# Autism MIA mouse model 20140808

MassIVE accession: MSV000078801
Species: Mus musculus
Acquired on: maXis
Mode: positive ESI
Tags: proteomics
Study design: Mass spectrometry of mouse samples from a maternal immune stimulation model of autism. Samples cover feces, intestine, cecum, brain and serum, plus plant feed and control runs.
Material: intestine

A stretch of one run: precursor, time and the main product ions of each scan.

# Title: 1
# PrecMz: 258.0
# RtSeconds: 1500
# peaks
234.9; 999
253.0; 471
213.1; 385
192.0; 368
223.6; 339
233.1; 321
153.0; 316
174.9; 316
70.4; 310
52.7; 304
258.0; 304
198.9; 299
212.1; 299
162.1; 293
173.0; 293
194.1; 293
209.1; 287
236.9; 281
124.0; 276
239.9; 264
219.0; 258
203.6; 241
144.0; 235
204.1; 235
216.9; 235
229.1; 235
174.0; 230
232.9; 230
250.6; 230
168.0; 224
180.9; 224
209.1; 224
217.9; 224
52.1; 218
216.9; 218
245.2; 218
//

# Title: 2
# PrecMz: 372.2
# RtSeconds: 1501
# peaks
372.2; 999
354.9; 782
350.4; 463
310.9; 434
306.4; 384
195.4; 376
239.1; 362
263.6; 362
210.9; 355
362.9; 340
367.9; 340
367.9; 340
199.0; 333
356.2; 304
197.0; 297
356.9; 290
104.4; 282
235.0; 282
372.2; 282
265.3; 275
327.7; 275
178.7; 253
349.9; 253
320.9; 239
370.4; 239
328.9; 224
334.9; 224
356.9; 224
370.3; 224
318.9; 217
131.4; 203
168.6; 203
173.0; 203
349.0; 195
254.7; 159
154.1; 145
//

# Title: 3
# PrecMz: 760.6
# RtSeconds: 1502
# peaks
184.1; 999
760.6; 516
548.0; 427
706.8; 427
355.4; 395
757.6; 387
143.7; 362
214.5; 362
449.1; 362
185.1; 346
604.2; 346
297.7; 322
666.7; 314
432.3; 306
201.2; 282
584.6; 282
685.1; 274
739.8; 274
364.1; 258
682.8; 242
415.2; 234
477.2; 234
558.8; 234
648.7; 226
683.7; 210
758.6; 201
638.2; 193
760.7; 193
409.3; 177
718.4; 177
704.6; 169
709.3; 169
755.7; 169
475.2; 161
758.2; 161
757.6; 153
//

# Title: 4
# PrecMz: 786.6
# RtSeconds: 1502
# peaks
184.1; 999
786.6; 612
90.3; 344
654.7; 285
591.3; 274
679.1; 274
782.6; 274
719.8; 269
784.6; 252
385.3; 236
744.0; 236
745.1; 236
704.8; 226
604.7; 220
611.3; 220
371.2; 215
147.0; 199
783.5; 199
690.7; 193
92.4; 188
682.7; 188
606.8; 183
619.4; 183
768.5; 183
215.1; 177
541.2; 177
625.7; 172
691.7; 172
358.9; 156
748.2; 156
584.3; 145
744.8; 145
786.5; 145
598.4; 140
740.6; 140
600.5; 134
//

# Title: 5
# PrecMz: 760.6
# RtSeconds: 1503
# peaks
184.1; 999
760.6; 562
502.3; 283
570.8; 258
679.0; 233
695.5; 233
673.0; 221
190.1; 200
544.8; 196
722.8; 191
170.5; 187
148.8; 183
582.8; 183
631.1; 179
715.9; 179
444.3; 175
521.3; 175
244.1; 171
308.7; 171
704.7; 171
647.9; 166
475.2; 162
202.2; 158
729.2; 158
758.6; 158
620.7; 154
522.8; 150
670.7; 150
543.3; 146
125.0; 137
684.4; 137
725.5; 137
200.1; 133
752.8; 133
232.1; 129
395.7; 129
//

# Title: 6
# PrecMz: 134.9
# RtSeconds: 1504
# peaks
125.0; 999
107.0; 726
114.5; 595
121.1; 559
116.0; 512
112.0; 440
111.8; 393
123.5; 369
125.8; 214
116.9; 107
//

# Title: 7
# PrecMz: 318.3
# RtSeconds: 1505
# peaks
318.3; 999
253.9; 407
282.1; 407
316.3; 372
181.4; 366
258.9; 354
229.6; 343
212.1; 331
271.9; 325
276.9; 325
282.3; 325
283.4; 314
267.0; 302
317.9; 302
194.9; 296
134.1; 290
187.0; 290
272.9; 290
199.2; 285
316.3; 285
275.9; 279
282.3; 279
259.9; 273
294.9; 273
266.9; 267
267.2; 267
255.1; 261
300.3; 261
316.4; 261
153.0; 256
204.9; 256
264.9; 256
300.3; 256
318.4; 256
201.1; 250
283.3; 250
//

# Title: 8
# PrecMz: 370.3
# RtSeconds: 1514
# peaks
354.9; 999
318.1; 636
359.6; 581
135.1; 500
358.1; 454
163.1; 445
300.9; 445
329.4; 445
346.5; 445
363.2; 445
311.6; 436
302.9; 418
362.2; 400
69.2; 390
145.0; 390
203.2; 390
261.1; 390
319.6; 381
162.9; 363
308.8; 363
311.2; 363
315.2; 363
266.8; 354
175.0; 345
347.6; 345
368.2; 345
119.1; 336
368.3; 336
111.0; 327
174.9; 327
310.0; 327
331.4; 327
262.2; 318
297.0; 309
370.3; 309
114.4; 300
//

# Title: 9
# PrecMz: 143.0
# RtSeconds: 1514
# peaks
132.0; 999
122.0; 527
139.0; 456
102.0; 368
104.0; 336
60.9; 312
120.9; 312
131.5; 312
98.0; 168
//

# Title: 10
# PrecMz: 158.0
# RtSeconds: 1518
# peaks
134.0; 999
107.0; 539
116.0; 431
125.5; 431
134.5; 431
126.0; 424
107.0; 417
70.0; 388
125.0; 374
143.0; 367
116.5; 345
105.0; 323
134.9; 295
116.9; 280
144.0; 280
110.5; 273
138.9; 273
50.9; 266
48.2; 259
117.0; 259
131.0; 259
129.0; 244
128.0; 237
123.0; 223
62.0; 216
93.9; 187
117.1; 180
109.0; 144
107.5; 86
53.3; 43
72.9; 43
//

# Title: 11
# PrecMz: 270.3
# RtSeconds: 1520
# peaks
270.3; 999
221.6; 306
236.6; 306
230.9; 301
257.9; 301
80.6; 295
159.1; 295
191.0; 290
226.3; 290
252.9; 290
232.4; 285
237.8; 285
124.1; 269
153.5; 269
228.2; 269
183.0; 263
137.1; 258
201.0; 258
237.1; 258
253.4; 258
250.9; 247
268.1; 247
218.1; 242
268.0; 242
174.9; 236
215.9; 231
239.1; 231
198.8; 226
142.0; 220
194.9; 215
223.6; 215
224.6; 215
229.2; 215
254.3; 215
259.1; 215
270.1; 215
//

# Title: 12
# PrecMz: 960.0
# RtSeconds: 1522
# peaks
960.0; 999
225.3; 560
890.0; 500
484.2; 336
918.6; 319
959.6; 301
799.5; 284
819.2; 284
875.6; 207
885.3; 198
878.1; 181
553.2; 146
944.7; 103
884.6; 69
//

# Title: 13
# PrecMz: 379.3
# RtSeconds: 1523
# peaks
379.3; 999
123.1; 776
377.2; 685
329.5; 489
331.6; 391
209.0; 377
377.7; 377
356.5; 356
304.4; 349
311.8; 349
326.1; 342
357.9; 342
340.4; 335
379.2; 321
159.1; 314
331.8; 314
360.2; 314
281.2; 307
345.5; 307
162.0; 300
236.9; 300
295.6; 300
347.7; 300
212.2; 286
314.1; 286
316.6; 286
214.9; 280
233.0; 280
318.1; 280
362.8; 280
379.2; 272
124.1; 265
252.8; 265
350.1; 265
377.2; 265
329.9; 251
//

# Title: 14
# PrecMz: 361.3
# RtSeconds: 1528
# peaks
336.6; 999
361.3; 905
95.1; 421
305.1; 413
239.9; 406
302.9; 406
312.2; 406
337.1; 406
282.2; 398
300.9; 398
329.9; 398
88.7; 382
290.9; 382
291.9; 367
358.6; 359
249.6; 343
320.9; 343
337.6; 336
293.9; 328
305.9; 328
321.6; 328
123.1; 320
224.0; 320
322.6; 320
345.7; 320
150.0; 304
313.6; 304
110.0; 297
311.2; 297
314.6; 297
95.8; 289
171.9; 289
278.9; 281
331.9; 281
349.0; 265
218.9; 258
//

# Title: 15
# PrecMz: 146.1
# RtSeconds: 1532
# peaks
125.0; 999
122.0; 796
134.0; 707
146.1; 592
116.9; 469
104.0; 442
141.5; 424
132.0; 389
134.9; 389
144.0; 389
136.0; 371
106.0; 362
143.0; 362
143.0; 354
127.4; 318
88.8; 310
130.0; 310
134.0; 300
80.7; 256
127.0; 248
124.0; 239
101.1; 221
105.8; 186
123.2; 186
140.5; 186
132.1; 168
143.4; 150
143.0; 115
125.5; 106
48.2; 53
//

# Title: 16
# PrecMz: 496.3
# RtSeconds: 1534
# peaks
126.0; 999
227.1; 553
266.1; 553
459.4; 508
496.3; 508
252.7; 500
157.1; 490
400.8; 490
424.3; 490
369.4; 482
327.9; 464
474.3; 464
73.4; 455
464.6; 455
481.5; 455
187.1; 446
377.5; 446
470.9; 446
129.1; 437
283.9; 437
354.8; 428
392.8; 428
469.9; 428
118.6; 419
158.1; 419
320.1; 419
427.8; 419
241.9; 410
451.9; 410
397.3; 401
410.7; 401
453.1; 401
117.1; 392
430.3; 392
493.2; 392
496.3; 392
//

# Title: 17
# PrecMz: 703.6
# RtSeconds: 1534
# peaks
184.1; 999
703.6; 346
703.6; 259
703.6; 225
185.1; 218
565.7; 192
569.3; 192
587.5; 192
573.8; 184
93.3; 173
655.4; 169
696.3; 169
107.1; 161
640.8; 161
555.0; 158
637.1; 154
684.4; 154
681.7; 146
125.3; 139
672.3; 139
505.7; 131
685.4; 124
596.9; 120
54.6; 113
532.4; 109
703.7; 109
627.2; 105
698.3; 105
506.5; 101
613.8; 98
693.3; 98
700.3; 90
594.2; 83
628.4; 83
531.4; 79
80.9; 68
//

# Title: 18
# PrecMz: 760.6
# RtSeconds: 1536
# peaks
184.1; 999
760.6; 635
617.3; 335
185.1; 311
61.8; 306
760.7; 294
104.1; 282
707.8; 282
163.2; 276
449.4; 276
297.1; 264
758.6; 259
176.9; 247
760.7; 247
696.8; 241
95.8; 235
554.8; 235
480.3; 223
585.3; 223
701.9; 223
725.8; 223
583.2; 217
757.6; 212
758.5; 212
303.3; 206
583.4; 206
726.7; 206
184.2; 200
623.5; 200
675.0; 200
676.8; 200
675.7; 194
695.0; 182
638.3; 170
59.9; 165
652.4; 165
//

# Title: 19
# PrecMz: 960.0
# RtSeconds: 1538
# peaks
960.0; 999
879.4; 295
205.8; 289
766.2; 264
764.7; 201
583.2; 189
665.2; 176
867.7; 157
814.1; 151
861.1; 145
886.7; 132
266.8; 126
802.6; 107
846.8; 107
932.8; 107
695.5; 101
937.3; 94
908.9; 38
//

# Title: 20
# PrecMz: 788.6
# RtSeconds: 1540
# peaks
184.1; 999
185.1; 679
786.6; 663
788.6; 598
788.6; 516
562.1; 401
579.4; 401
627.2; 393
621.2; 377
162.6; 360
725.9; 360
650.5; 352
218.1; 344
786.7; 344
418.3; 336
720.7; 336
785.6; 336
710.7; 328
723.5; 328
583.2; 311
728.4; 311
450.2; 295
678.8; 295
433.2; 279
588.5; 279
675.7; 279
635.7; 262
532.5; 254
651.5; 254
786.1; 254
385.3; 246
447.0; 246
582.7; 246
744.6; 246
705.7; 229
300.2; 221
//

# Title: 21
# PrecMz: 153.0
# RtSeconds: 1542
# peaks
116.9; 999
134.9; 559
123.5; 425
128.1; 425
153.1; 354
135.0; 346
117.9; 338
153.1; 338
137.2; 283
50.6; 244
111.0; 236
135.5; 205
69.5; 118
104.1; 47
//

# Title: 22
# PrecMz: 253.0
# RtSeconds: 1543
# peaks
235.0; 999
253.0; 359
217.9; 333
216.9; 316
225.4; 273
139.0; 265
212.9; 265
135.9; 252
214.9; 239
61.9; 235
223.9; 222
237.0; 218
187.1; 209
187.9; 192
236.9; 188
130.6; 179
52.7; 175
133.0; 171
239.9; 166
186.9; 162
240.0; 158
142.0; 154
171.0; 154
199.9; 149
133.5; 141
219.9; 141
224.4; 141
232.9; 141
198.9; 132
222.1; 132
139.1; 128
201.3; 128
76.3; 120
230.9; 120
234.1; 120
235.2; 115
//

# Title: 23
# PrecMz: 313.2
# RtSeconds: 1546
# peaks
294.9; 999
276.9; 957
312.9; 850
270.6; 755
260.9; 744
125.5; 627
213.1; 617
275.5; 606
276.4; 606
308.1; 584
149.9; 574
270.4; 574
313.2; 563
280.5; 553
301.4; 553
182.5; 542
310.9; 542
230.9; 521
233.9; 521
313.0; 521
249.9; 510
278.9; 500
277.9; 478
51.3; 468
137.1; 468
256.9; 468
262.6; 468
300.9; 468
226.7; 446
311.2; 436
68.9; 425
106.1; 425
248.9; 425
273.4; 425
218.9; 414
214.1; 404
//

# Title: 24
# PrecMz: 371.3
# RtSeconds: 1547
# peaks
371.3; 999
286.0; 623
299.9; 563
317.3; 546
300.1; 538
266.1; 504
199.0; 452
305.7; 452
289.8; 444
368.6; 444
138.5; 427
354.9; 418
261.1; 410
340.4; 401
310.5; 393
191.2; 376
361.1; 376
310.6; 350
339.2; 350
371.2; 350
181.0; 333
336.9; 333
369.2; 333
83.2; 324
300.1; 324
337.0; 324
354.2; 324
364.9; 324
318.9; 316
273.1; 299
306.3; 299
326.1; 299
323.2; 290
322.9; 282
369.3; 282
207.2; 273
//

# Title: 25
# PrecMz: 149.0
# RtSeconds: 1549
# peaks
106.0; 999
87.5; 476
110.0; 341
134.9; 341
138.0; 341
130.0; 333
66.5; 317
132.0; 317
149.1; 317
128.0; 301
124.0; 246
78.6; 79
72.2; 48
128.2; 48
//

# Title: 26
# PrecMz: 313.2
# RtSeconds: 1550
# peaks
313.2; 999
294.9; 617
235.1; 437
193.1; 429
291.1; 429
300.4; 429
294.9; 421
296.9; 421
206.9; 414
311.2; 406
109.1; 398
193.0; 375
313.0; 375
290.1; 367
276.9; 359
282.9; 351
260.9; 343
261.4; 343
295.9; 336
291.9; 328
272.9; 312
232.9; 304
184.9; 297
212.9; 297
312.9; 297
125.0; 289
279.9; 273
244.5; 265
248.9; 265
255.9; 265
289.1; 265
242.9; 258
276.9; 250
163.0; 219
214.1; 219
251.1; 211
//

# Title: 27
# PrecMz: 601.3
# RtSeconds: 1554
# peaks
299.1; 999
300.1; 460
601.3; 240
303.1; 226
186.1; 156
540.3; 148
463.2; 145
301.2; 143
152.1; 140
157.1; 137
316.1; 137
130.8; 135
174.3; 135
592.8; 129
418.9; 127
175.3; 124
261.9; 121
529.2; 121
215.1; 118
301.1; 118
388.3; 116
450.2; 116
311.1; 113
339.3; 113
552.9; 113
568.8; 113
345.1; 108
299.9; 105
394.9; 105
512.2; 105
212.1; 102
475.8; 102
505.8; 102
548.7; 100
302.1; 97
519.3; 97
//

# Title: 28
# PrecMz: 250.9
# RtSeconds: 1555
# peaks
235.0; 999
216.9; 929
198.9; 833
221.2; 579
194.9; 508
192.1; 500
126.1; 491
212.5; 482
217.9; 473
185.9; 464
114.0; 447
204.4; 447
184.0; 430
207.0; 430
121.1; 421
180.9; 412
249.1; 412
208.0; 403
213.9; 386
221.6; 359
251.1; 359
137.8; 333
235.9; 333
238.2; 324
239.9; 298
248.0; 289
193.1; 272
212.0; 272
248.9; 263
183.0; 245
194.4; 219
230.9; 210
240.7; 193
230.2; 158
212.9; 140
159.0; 96
//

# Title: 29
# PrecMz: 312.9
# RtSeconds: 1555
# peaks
294.9; 999
276.9; 574
216.1; 519
293.4; 503
281.9; 409
147.1; 401
290.9; 385
61.6; 370
269.9; 354
313.2; 354
296.9; 346
251.0; 338
313.0; 338
281.6; 330
295.9; 330
184.5; 322
279.4; 322
106.1; 307
259.9; 299
290.8; 291
312.9; 291
265.2; 283
275.1; 283
298.3; 283
255.2; 275
267.6; 275
241.9; 268
266.9; 268
278.9; 268
205.1; 244
288.9; 244
264.6; 236
163.0; 228
261.9; 228
251.0; 220
119.4; 212
//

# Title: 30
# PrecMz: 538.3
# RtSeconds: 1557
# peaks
148.0; 999
282.3; 935
538.3; 703
498.5; 695
359.6; 512
475.3; 496
102.1; 448
414.3; 448
171.9; 440
507.5; 431
413.3; 416
476.8; 400
121.1; 392
127.0; 392
456.3; 392
518.2; 392
519.0; 392
413.9; 376
333.7; 360
405.8; 360
473.8; 360
495.2; 336
522.3; 336
252.3; 328
510.0; 328
135.1; 320
353.2; 320
478.8; 320
505.2; 320
179.1; 312
464.6; 304
528.2; 304
51.6; 296
428.8; 296
221.6; 288
413.8; 288
//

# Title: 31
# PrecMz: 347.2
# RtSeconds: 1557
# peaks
347.2; 999
290.1; 428
333.4; 421
305.7; 394
314.7; 394
263.9; 380
259.1; 367
297.6; 360
141.1; 353
272.9; 347
149.1; 340
290.2; 340
323.9; 340
328.6; 340
314.4; 333
318.0; 326
109.1; 320
271.2; 320
205.0; 313
250.3; 313
261.9; 313
330.9; 313
267.6; 299
150.1; 292
320.9; 292
323.7; 292
117.5; 279
171.0; 279
187.1; 272
260.6; 258
268.0; 245
275.4; 245
279.7; 245
337.6; 245
270.8; 238
137.1; 231
//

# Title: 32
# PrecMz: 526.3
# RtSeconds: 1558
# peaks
341.3; 999
421.3; 560
498.5; 271
450.1; 253
485.0; 253
524.3; 244
173.0; 240
267.3; 240
467.1; 240
526.3; 240
429.3; 230
388.0; 226
479.9; 226
155.0; 221
491.2; 221
526.3; 221
353.9; 212
523.3; 212
240.6; 208
434.1; 208
493.9; 208
502.8; 208
516.5; 199
342.3; 190
376.0; 185
484.9; 185
497.3; 172
524.4; 172
105.1; 163
413.3; 163
445.3; 163
460.8; 163
507.3; 163
519.2; 163
99.0; 154
341.4; 154
//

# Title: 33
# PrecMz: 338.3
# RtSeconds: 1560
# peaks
338.3; 999
101.9; 322
286.0; 317
159.1; 312
318.6; 312
298.9; 307
269.9; 301
284.6; 296
187.3; 285
275.9; 285
321.1; 275
133.1; 270
153.0; 270
232.2; 259
285.1; 248
296.6; 248
327.6; 243
292.6; 238
259.9; 233
268.6; 233
287.2; 233
209.2; 227
278.9; 227
280.4; 222
159.1; 217
128.4; 211
309.3; 211
173.0; 206
181.7; 206
309.9; 201
327.1; 201
68.9; 196
296.9; 190
191.2; 185
253.6; 180
295.2; 180
//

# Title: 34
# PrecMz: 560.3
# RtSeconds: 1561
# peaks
560.3; 999
261.1; 559
525.4; 447
521.2; 418
96.5; 395
398.8; 388
442.1; 380
380.4; 365
512.0; 358
252.3; 350
548.8; 343
444.2; 336
262.0; 328
340.2; 328
557.3; 328
460.8; 320
531.2; 320
557.2; 313
81.8; 306
554.2; 306
389.0; 291
490.4; 291
534.3; 283
213.2; 276
477.3; 276
531.8; 276
149.1; 261
263.1; 261
505.2; 261
279.1; 253
385.2; 253
558.2; 253
424.9; 246
459.2; 246
558.3; 246
260.0; 231
//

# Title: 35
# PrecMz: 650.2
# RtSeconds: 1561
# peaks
572.3; 999
573.3; 555
552.2; 187
554.2; 170
495.8; 161
556.8; 153
338.3; 147
47.6; 136
574.3; 136
253.1; 127
648.5; 125
381.8; 122
418.2; 122
264.2; 119
522.2; 119
556.2; 119
650.4; 119
322.3; 116
481.8; 116
566.8; 116
570.2; 116
614.4; 116
224.0; 113
552.4; 113
632.1; 110
445.3; 108
231.2; 105
487.6; 105
546.3; 105
183.1; 99
534.2; 99
523.8; 96
650.2; 93
173.2; 91
337.5; 91
420.1; 91
//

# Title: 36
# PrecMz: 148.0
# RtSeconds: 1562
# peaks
106.0; 999
134.0; 664
97.0; 473
124.0; 381
138.0; 381
144.0; 361
130.0; 335
127.5; 322
146.1; 263
146.1; 256
132.0; 85
//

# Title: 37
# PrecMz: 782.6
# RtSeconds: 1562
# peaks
184.1; 999
435.5; 322
138.7; 310
165.6; 293
178.8; 271
185.1; 265
747.9; 265
117.4; 254
621.7; 243
600.5; 237
45.0; 215
215.1; 215
444.2; 209
683.2; 203
147.0; 198
572.8; 198
610.7; 198
721.5; 192
475.2; 186
592.3; 186
406.2; 181
467.2; 181
476.2; 181
722.5; 181
775.1; 169
599.5; 152
638.2; 152
723.5; 130
780.5; 124
764.1; 119
492.6; 113
727.4; 107
782.6; 102
606.4; 96
126.0; 34
607.2; 34
//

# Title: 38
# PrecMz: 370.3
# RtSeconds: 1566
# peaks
370.3; 999
354.9; 462
342.9; 401
171.2; 376
180.0; 376
181.0; 370
152.1; 358
338.7; 358
324.3; 345
331.3; 345
323.7; 339
261.1; 327
282.0; 327
320.1; 327
336.9; 321
298.6; 314
325.6; 314
302.6; 308
330.9; 308
310.7; 302
298.7; 290
350.1; 290
253.9; 284
308.1; 284
346.6; 278
355.6; 278
358.8; 278
135.1; 271
281.6; 271
147.5; 265
305.1; 265
324.3; 265
162.9; 259
283.2; 259
301.8; 259
95.1; 247
//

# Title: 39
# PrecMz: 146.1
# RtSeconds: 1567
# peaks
104.0; 999
124.0; 932
122.0; 671
124.0; 470
78.9; 440
98.0; 432
107.0; 425
134.0; 425
135.1; 425
100.1; 380
146.1; 380
117.0; 358
125.0; 358
143.0; 350
130.0; 336
62.2; 320
106.0; 313
134.0; 313
59.7; 283
75.7; 276
116.0; 253
132.0; 231
126.0; 209
143.1; 201
126.2; 194
122.2; 149
105.6; 119
//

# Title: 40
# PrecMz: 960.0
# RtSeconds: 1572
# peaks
960.0; 999
809.7; 521
783.2; 469
821.6; 398
918.1; 389
760.6; 371
736.0; 336
780.6; 327
934.5; 327
701.4; 318
879.7; 310
936.0; 239
742.7; 212
513.4; 195
946.6; 106
944.3; 97
62.1; 53
243.7; 53
349.0; 53
414.4; 53
//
